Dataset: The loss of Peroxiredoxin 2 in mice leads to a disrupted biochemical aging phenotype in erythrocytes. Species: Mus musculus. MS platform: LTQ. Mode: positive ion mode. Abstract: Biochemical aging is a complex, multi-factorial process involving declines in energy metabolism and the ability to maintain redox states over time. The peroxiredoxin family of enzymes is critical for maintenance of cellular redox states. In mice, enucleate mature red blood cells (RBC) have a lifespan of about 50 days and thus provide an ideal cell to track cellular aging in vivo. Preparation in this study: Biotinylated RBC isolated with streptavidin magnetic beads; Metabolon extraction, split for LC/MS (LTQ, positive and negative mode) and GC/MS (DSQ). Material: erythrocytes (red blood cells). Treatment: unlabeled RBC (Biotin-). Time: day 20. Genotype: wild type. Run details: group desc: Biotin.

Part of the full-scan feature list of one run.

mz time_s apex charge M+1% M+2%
411.1 262 7.6e4 - - -
314.1 262 2.5e4 - - -
542.3 262 1.2e4 - - -
538.0 262 1.1e4 - - -
804.5 262 1.1e4 - - -
530.2 263 1.6e4 1 45 -
552.5 263 1.2e4 - - -
439.1 263 1.6e4 - - -
160.3 264 3.1e4 - - -
238.2 264 1.4e4 - - -
567.3 264 1.2e4 - - -
248.1 264 2.0e4 - - -
566.9 264 1.4e4 - - -
312.6 265 1.5e4 - - -
581.9 265 1.2e4 - - -
382.1 265 3.9e4 - - -
387.2 265 3.1e4 1 39 -
413.0 265 2.4e4 - - -
282.2 265 1.4e4 - - -
618.3 265 1.1e4 1 60 -
403.3 265 1.1e4 - - -
281.1 266 2.6e4 - - -
407.4 266 1.8e4 - - -
423.2 266 1.4e4 - - -
386.4 266 1.3e4 - - -
338.1 266 3.3e4 - - -
343.3 266 1.6e4 - - -
596.4 266 1.4e4 1 49 -
813.1 266 1.5e4 - - -
342.2 266 1.1e4 - - -
328.3 267 1.8e4 - - -
426.1 268 6.3e4 1 38 -
431.3 268 3.9e4 - - -
408.9 268 3.5e4 - - -
456.2 268 2.9e4 1 33 -
412.5 268 2.8e4 - - -
315.2 268 2.1e4 - - -
408.4 268 1.9e4 - - -
805.4 268 1.4e4 - - -
390.4 268 1.1e4 - - -
